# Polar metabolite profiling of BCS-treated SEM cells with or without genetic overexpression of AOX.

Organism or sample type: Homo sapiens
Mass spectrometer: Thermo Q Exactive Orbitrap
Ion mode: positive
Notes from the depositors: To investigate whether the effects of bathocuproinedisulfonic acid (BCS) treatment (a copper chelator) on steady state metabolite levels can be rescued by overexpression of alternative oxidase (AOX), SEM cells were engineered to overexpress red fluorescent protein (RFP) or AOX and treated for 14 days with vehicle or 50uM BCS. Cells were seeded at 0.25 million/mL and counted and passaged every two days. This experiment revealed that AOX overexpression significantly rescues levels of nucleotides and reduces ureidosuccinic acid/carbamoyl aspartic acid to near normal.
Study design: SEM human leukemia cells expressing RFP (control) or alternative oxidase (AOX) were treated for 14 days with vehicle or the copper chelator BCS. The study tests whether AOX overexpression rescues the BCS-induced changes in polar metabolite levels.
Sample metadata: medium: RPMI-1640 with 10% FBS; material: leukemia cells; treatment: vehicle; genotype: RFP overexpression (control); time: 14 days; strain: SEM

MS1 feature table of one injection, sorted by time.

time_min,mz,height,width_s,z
5.30,191.027,4.4e4,10,-
5.30,277.200,3.9e4,23,-
5.30,223.169,3.5e4,13,-
5.33,173.092,3.0e5,16,-
5.33,413.781,2.0e5,20,-
5.33,810.002,8.0e4,31,-
5.33,133.086,6.0e4,23,-
5.33,103.750,4.2e4,53,-
5.33,308.279,3.9e4,25,-
5.35,414.983,1.4e5,35,-
5.35,414.074,8.9e4,13,-
5.35,203.102,5.7e4,10,-
5.35,219.056,5.5e4,23,-
5.35,382.015,4.9e4,18,-
5.35,171.101,4.1e4,28,-
5.38,132.102,5.0e5,6,-
5.38,293.174,4.0e4,7,-
5.38,395.992,3.5e4,12,-
5.38,123.100,3.5e4,13,-
5.40,123.080,1.3e5,19,-
5.40,475.952,4.2e4,29,-
5.40,221.138,4.0e4,10,-
5.40,152.070,3.6e4,15,-
5.42,86.096,2.7e5,4,-
5.42,213.196,4.8e4,20,-
5.45,139.122,4.2e4,12,-
5.47,414.027,5.2e5,10,-
5.47,292.073,3.8e4,16,-
5.50,581.007,8.8e4,72,-
5.50,144.102,8.6e4,15,-
5.50,124.021,7.0e4,32,-
5.50,94.065,5.2e4,37,-
5.52,332.998,7.2e4,88,-
5.55,315.121,4.6e4,13,-
5.55,130.122,3.6e4,7,-
5.57,760.952,6.3e4,54,-
5.57,362.971,5.6e4,50,-
5.57,90.218,5.2e4,73,-
5.57,90.217,4.8e4,86,-
5.60,89.996,4.8e5,15,-
5.60,417.995,3.0e5,23,-
5.60,813.969,2.8e5,51,1
5.60,380.962,2.0e5,16,-
5.60,414.220,2.0e5,25,-
5.60,182.190,8.2e4,25,-
5.60,368.262,4.8e4,63,-
5.62,396.978,2.7e5,47,-
5.62,414.228,2.1e5,37,-
5.62,89.995,1.7e5,15,-
5.62,442.036,1.5e5,76,-
5.62,350.985,1.4e5,41,-
5.62,415.029,1.3e5,15,-
5.62,140.016,1.1e5,85,-
5.62,302.988,9.7e4,7,-
5.62,198.087,9.1e4,79,-
5.62,392.982,5.8e4,34,-
5.62,103.750,5.0e4,19,-
5.62,179.063,4.1e4,23,-
5.64,192.086,1.3e5,29,-
5.64,792.944,5.6e4,16,-
5.67,122.006,8.0e4,34,-
5.67,428.019,5.6e4,31,-
5.67,320.044,5.1e4,6,-
5.69,398.975,1.8e5,10,-
5.69,454.053,1.1e5,10,-
5.69,127.111,4.2e4,10,-
5.72,528.073,4.4e5,16,1
5.72,309.125,3.2e5,9,-
5.72,535.090,3.1e5,16,-
5.72,403.003,2.0e5,9,-
5.72,141.066,1.4e5,9,-
5.72,132.096,1.3e5,12,-
5.72,160.042,1.1e5,10,-
5.72,394.014,9.7e4,9,-
5.72,171.076,7.8e4,7,-
5.72,569.170,6.2e4,7,-
5.72,398.008,5.9e4,88,-
5.72,382.014,5.8e4,16,-
5.72,108.044,5.7e4,41,-
5.72,165.075,5.1e4,6,-
5.72,279.179,5.0e4,70,-
5.72,217.118,4.6e4,9,-
5.72,260.076,4.5e4,18,-
5.74,431.091,3.7e5,9,-
5.74,153.042,3.4e5,12,-
5.74,348.993,2.7e5,12,-
5.74,275.087,1.8e5,18,-
5.74,438.058,9.1e4,10,-
5.74,173.128,7.8e4,21,-
5.74,406.014,7.5e4,13,-
5.74,745.867,7.0e4,7,-
5.74,125.096,4.6e4,43,-
5.74,870.937,4.6e4,6,-
5.74,253.179,3.8e4,10,-
5.77,352.017,4.8e5,88,-
5.77,631.798,3.1e5,9,-
5.77,350.001,2.7e5,97,-
5.77,382.999,2.2e5,79,-
5.77,353.004,1.8e5,18,-
5.77,672.826,1.4e5,9,-
